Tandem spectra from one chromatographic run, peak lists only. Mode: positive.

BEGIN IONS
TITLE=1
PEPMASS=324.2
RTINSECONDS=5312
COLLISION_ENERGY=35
212.0 4
268.1 100
306.0 3
END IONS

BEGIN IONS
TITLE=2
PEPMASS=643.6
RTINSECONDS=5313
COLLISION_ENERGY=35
269.2 15
403.3 19
456.0 23
469.1 19
495.3 16
545.2 12
569.2 20
581.6 16
625.4 100
626.3 14
END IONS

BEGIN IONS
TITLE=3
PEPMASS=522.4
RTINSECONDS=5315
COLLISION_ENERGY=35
184.0 100
337.3 9
402.4 5
504.4 84
END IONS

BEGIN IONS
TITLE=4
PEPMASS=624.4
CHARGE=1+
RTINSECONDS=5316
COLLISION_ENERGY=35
361.4 8
373.4 5
391.3 4
409.4 6
427.3 100
456.8 4
589.3 17
593.4 4
606.3 12
607.3 6
END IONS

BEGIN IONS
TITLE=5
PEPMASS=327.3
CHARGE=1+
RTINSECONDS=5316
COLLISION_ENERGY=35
130.0 4
214.0 4
228.2 4
230.2 3
249.2 4
250.2 6
282.3 8
292.3 5
297.1 3
310.2 100
END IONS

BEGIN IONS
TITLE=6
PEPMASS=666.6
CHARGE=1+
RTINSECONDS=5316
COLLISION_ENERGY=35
208.9 13
329.2 13
457.9 12
462.4 16
464.1 17
523.6 14
566.0 14
609.4 14
620.0 23
648.5 100
END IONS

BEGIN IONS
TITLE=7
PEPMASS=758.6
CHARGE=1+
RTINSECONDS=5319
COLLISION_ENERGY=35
281.2 33
435.4 32
450.6 30
496.3 81
543.4 38
569.9 33
590.7 30
660.8 33
712.1 81
740.4 100
END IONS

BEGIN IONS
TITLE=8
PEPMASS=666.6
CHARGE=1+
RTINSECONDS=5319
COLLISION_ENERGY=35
323.2 22
410.9 16
548.0 22
591.3 27
592.2 21
623.4 17
627.8 16
632.4 35
646.4 21
648.7 100
END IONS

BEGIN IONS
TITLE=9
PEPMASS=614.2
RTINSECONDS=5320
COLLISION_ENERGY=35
247.4 31
484.3 30
567.4 39
572.2 69
573.3 35
578.6 49
586.6 63
595.5 87
596.4 100
597.3 31
END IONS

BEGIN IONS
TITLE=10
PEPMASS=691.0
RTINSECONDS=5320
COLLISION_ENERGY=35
329.3 20
435.3 31
443.1 25
471.9 24
552.8 24
603.6 24
633.5 27
654.8 86
655.6 29
672.6 100
END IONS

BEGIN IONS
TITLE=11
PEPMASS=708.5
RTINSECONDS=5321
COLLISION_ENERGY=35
277.3 6
311.2 5
321.2 6
579.4 6
594.2 5
655.6 5
671.6 4
689.7 7
690.7 11
691.4 100
END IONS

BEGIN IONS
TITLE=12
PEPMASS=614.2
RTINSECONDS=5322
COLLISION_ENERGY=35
349.4 24
478.6 17
525.4 19
533.8 26
550.7 18
572.4 75
573.4 22
578.0 27
581.3 19
596.2 100
END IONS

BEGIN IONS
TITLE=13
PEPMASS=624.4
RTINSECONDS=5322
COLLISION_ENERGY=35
250.3 3
251.2 4
265.2 4
361.4 10
377.4 3
427.2 100
589.3 9
605.6 5
606.2 14
607.2 6
END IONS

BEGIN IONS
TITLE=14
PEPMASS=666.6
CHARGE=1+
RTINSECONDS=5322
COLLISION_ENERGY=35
438.2 25
494.3 26
537.4 29
608.3 35
616.2 24
620.2 26
630.9 81
634.4 34
648.5 100
649.6 32
END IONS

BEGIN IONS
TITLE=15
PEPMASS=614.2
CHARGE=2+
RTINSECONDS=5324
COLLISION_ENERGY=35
355.0 32
468.0 30
567.6 36
568.4 26
570.5 25
572.3 66
573.3 73
595.6 49
596.5 100
597.4 62
END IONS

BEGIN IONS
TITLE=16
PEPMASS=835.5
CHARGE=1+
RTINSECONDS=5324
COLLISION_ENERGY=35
473.4 18
496.5 100
515.1 15
519.1 22
703.6 19
719.4 15
797.4 16
803.3 22
817.0 24
817.9 12
END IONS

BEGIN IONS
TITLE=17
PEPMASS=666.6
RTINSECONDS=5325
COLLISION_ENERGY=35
335.2 31
387.3 36
397.5 54
428.0 34
577.0 33
580.3 30
623.4 31
631.2 52
648.5 100
649.5 71
END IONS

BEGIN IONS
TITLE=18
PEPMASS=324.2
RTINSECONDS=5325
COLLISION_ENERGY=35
212.1 3
268.1 100
306.2 2
END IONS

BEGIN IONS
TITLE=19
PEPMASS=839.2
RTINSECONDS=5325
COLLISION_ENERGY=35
338.2 29
443.4 48
458.3 32
525.0 32
547.7 43
583.1 30
663.3 31
820.6 100
821.5 51
823.6 43
END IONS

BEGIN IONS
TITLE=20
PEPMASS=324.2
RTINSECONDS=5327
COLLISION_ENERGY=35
212.0 3
268.1 100
END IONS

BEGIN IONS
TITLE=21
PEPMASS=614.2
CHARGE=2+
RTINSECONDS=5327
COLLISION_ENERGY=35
309.2 25
339.1 18
481.5 19
506.2 24
554.4 22
572.2 64
595.5 50
596.4 100
597.4 27
598.5 21
END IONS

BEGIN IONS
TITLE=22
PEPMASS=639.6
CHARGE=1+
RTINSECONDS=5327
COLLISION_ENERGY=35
351.5 17
389.3 50
406.7 24
427.1 15
449.4 19
539.3 26
579.6 20
611.6 16
621.4 100
622.5 18
END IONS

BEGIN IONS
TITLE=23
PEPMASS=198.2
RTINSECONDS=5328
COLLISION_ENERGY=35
68.9 56
80.8 58
82.9 100
92.8 39
94.9 67
96.9 93
107.0 59
120.9 60
124.8 34
180.1 33
END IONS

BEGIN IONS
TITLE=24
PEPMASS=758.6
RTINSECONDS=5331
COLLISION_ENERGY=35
410.9 49
460.1 44
467.2 42
478.4 39
554.5 39
668.0 36
684.5 72
708.0 100
722.1 40
740.5 37
END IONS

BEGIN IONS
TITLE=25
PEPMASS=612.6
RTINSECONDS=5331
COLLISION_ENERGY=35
351.3 24
373.2 33
466.3 36
499.6 33
542.7 24
566.3 35
571.2 35
576.7 51
594.4 100
595.4 92
END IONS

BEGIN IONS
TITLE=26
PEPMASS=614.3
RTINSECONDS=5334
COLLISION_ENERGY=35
283.2 24
377.3 23
524.4 39
546.5 24
569.1 22
572.3 29
578.6 27
595.4 43
596.4 100
597.4 22
END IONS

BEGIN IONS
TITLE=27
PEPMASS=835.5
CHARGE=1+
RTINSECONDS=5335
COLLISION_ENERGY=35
365.3 24
444.3 16
485.5 16
496.4 100
497.4 25
575.7 24
635.4 31
645.4 16
669.7 16
801.3 20
END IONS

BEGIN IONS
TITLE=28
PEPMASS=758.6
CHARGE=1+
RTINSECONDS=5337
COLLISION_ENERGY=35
393.4 23
405.6 30
467.5 18
496.4 31
586.4 17
698.8 21
722.6 19
739.6 39
740.5 100
741.4 25
END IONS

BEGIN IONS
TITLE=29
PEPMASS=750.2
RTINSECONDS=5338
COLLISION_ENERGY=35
310.8 54
349.6 48
413.1 53
452.1 57
599.0 51
601.5 49
642.4 61
713.6 89
730.9 94
731.8 100
END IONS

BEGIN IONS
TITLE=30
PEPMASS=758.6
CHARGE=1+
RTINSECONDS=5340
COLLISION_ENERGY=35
281.1 81
397.1 92
415.3 100
531.4 94
545.5 70
575.7 90
639.5 74
665.2 68
710.9 88
716.4 98
END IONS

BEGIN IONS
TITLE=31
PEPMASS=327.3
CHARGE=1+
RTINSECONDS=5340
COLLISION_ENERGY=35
128.9 4
213.1 3
214.1 3
228.0 5
250.2 10
282.2 6
292.3 4
297.0 3
309.4 13
310.2 100
END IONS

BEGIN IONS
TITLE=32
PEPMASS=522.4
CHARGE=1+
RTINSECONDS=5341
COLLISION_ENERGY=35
173.1 2
184.1 99
241.4 6
337.4 14
464.4 2
465.3 2
476.2 2
504.4 100
505.4 3
END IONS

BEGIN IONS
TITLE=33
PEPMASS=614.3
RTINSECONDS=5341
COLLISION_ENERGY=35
555.7 31
570.4 22
572.2 86
573.2 32
579.2 32
582.8 31
584.7 30
595.7 59
596.5 100
597.5 55
END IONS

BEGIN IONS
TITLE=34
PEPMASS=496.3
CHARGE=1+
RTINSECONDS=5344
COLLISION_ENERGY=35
184.0 33
478.4 100
END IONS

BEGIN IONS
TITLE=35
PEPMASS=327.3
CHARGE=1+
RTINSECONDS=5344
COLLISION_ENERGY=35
129.0 4
214.0 6
228.1 6
249.4 3
250.2 7
282.3 7
292.2 4
300.3 4
309.3 10
310.3 100
END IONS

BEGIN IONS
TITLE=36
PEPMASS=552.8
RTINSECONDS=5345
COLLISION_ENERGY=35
211.1 19
348.7 23
377.3 24
381.4 28
438.1 18
492.1 19
506.4 25
517.2 18
534.5 100
535.4 70
END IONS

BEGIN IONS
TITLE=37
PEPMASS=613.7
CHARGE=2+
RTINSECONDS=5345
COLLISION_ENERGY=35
307.3 24
363.2 25
467.2 28
540.4 24
572.4 100
573.3 26
578.5 26
595.5 58
596.4 89
597.5 41
END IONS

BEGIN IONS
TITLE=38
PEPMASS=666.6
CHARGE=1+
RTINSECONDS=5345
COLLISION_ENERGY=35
382.7 28
447.0 15
448.6 15
502.1 18
571.7 15
579.4 24
630.5 30
648.1 100
649.1 62
649.7 55
END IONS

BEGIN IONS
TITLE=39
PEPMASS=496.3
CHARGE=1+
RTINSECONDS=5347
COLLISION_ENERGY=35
184.0 37
478.4 100
END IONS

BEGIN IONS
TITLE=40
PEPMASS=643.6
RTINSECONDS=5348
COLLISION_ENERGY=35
381.0 42
455.3 48
467.2 38
538.2 32
553.2 45
569.4 48
595.5 35
607.7 57
625.0 96
626.1 100
END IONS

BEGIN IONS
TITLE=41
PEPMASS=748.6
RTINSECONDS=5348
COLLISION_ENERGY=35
320.5 62
329.2 62
472.3 100
479.2 98
491.6 80
549.3 78
643.5 80
668.3 77
713.0 63
730.7 100
END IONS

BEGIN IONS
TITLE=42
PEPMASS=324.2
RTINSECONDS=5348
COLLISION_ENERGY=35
212.0 3
268.1 100
END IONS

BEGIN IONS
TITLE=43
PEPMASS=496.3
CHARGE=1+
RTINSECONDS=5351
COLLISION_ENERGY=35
184.0 53
185.0 10
478.5 58
479.4 100
END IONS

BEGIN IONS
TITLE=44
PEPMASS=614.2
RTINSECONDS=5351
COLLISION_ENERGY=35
265.2 23
307.4 18
521.4 20
553.8 30
555.4 26
568.4 40
572.1 68
582.2 19
595.4 32
596.4 100
END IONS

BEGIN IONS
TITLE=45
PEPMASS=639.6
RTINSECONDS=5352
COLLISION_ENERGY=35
371.1 19
388.7 11
389.4 61
407.0 29
451.5 14
519.4 12
535.5 12
611.4 22
621.4 100
622.5 12
END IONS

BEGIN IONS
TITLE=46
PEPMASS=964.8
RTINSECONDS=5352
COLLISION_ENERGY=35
408.6 40
465.3 45
682.7 44
704.2 40
734.1 42
737.6 57
763.5 100
911.2 54
945.7 51
946.9 69
END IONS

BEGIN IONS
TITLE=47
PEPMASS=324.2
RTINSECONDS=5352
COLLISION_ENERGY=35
212.1 4
268.2 100
306.3 2
END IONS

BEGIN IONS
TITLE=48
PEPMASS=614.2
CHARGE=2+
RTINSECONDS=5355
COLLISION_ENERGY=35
293.1 31
335.3 29
495.5 45
567.6 50
570.4 26
572.2 100
578.5 26
586.2 33
596.4 50
597.3 55
END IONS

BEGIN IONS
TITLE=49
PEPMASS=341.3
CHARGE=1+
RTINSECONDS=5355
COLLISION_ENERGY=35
109.0 3
111.0 2
123.0 2
175.1 2
189.0 3
297.1 3
307.1 8
325.2 100
END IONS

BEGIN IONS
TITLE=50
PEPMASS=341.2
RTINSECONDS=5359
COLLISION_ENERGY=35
121.0 4
135.0 3
187.1 3
247.3 3
299.3 3
305.2 5
323.3 100
END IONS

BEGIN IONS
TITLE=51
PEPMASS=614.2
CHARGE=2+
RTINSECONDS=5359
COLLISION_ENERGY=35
337.1 24
532.3 23
540.2 44
555.4 28
572.2 100
573.3 36
590.2 29
593.7 30
596.2 65
597.1 83
END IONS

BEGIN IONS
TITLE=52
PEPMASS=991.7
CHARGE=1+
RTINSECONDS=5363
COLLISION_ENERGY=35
478.5 35
496.4 100
510.4 4
599.4 11
973.5 2
END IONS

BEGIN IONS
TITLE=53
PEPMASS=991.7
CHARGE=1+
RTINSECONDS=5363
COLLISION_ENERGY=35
478.4 37
479.4 9
496.3 100
497.4 29
510.4 7
599.4 8
END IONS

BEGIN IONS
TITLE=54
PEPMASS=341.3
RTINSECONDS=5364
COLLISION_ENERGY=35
135.0 2
143.0 3
169.0 2
183.1 2
247.3 4
305.3 5
323.2 100
END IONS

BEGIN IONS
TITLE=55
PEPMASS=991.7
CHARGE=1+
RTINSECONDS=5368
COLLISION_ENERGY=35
478.4 39
496.3 100
510.4 8
599.4 6
END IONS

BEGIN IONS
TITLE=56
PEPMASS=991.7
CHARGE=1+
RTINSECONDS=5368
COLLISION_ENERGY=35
478.4 33
479.5 6
496.4 100
497.4 18
510.4 7
599.3 10
932.8 2
END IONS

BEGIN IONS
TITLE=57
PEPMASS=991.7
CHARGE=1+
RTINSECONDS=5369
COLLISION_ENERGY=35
478.4 35
479.4 47
480.3 5
496.3 100
497.4 90
498.4 27
510.5 5
511.4 8
599.7 6
600.4 9
END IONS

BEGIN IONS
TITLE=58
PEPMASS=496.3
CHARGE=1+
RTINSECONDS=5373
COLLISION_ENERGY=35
184.0 37
478.5 100
END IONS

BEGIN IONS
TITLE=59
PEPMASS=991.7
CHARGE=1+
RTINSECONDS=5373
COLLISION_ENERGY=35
478.5 38
496.4 100
510.4 9
599.4 7
END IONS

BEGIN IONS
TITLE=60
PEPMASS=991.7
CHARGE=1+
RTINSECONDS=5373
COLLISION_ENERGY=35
478.4 45
479.3 6
496.3 100
497.5 14
510.4 8
599.3 10
932.5 2
END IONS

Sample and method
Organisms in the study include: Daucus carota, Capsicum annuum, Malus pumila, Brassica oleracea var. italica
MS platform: LTQ-FT (Thermo Fisher Scientific)
Sample: isolate: KDRI2022_SE62_KP010; tissue: peeled fruit; organism: Citrus unshiu
Project: LC-MS analysis of 15 vegetables and fruits
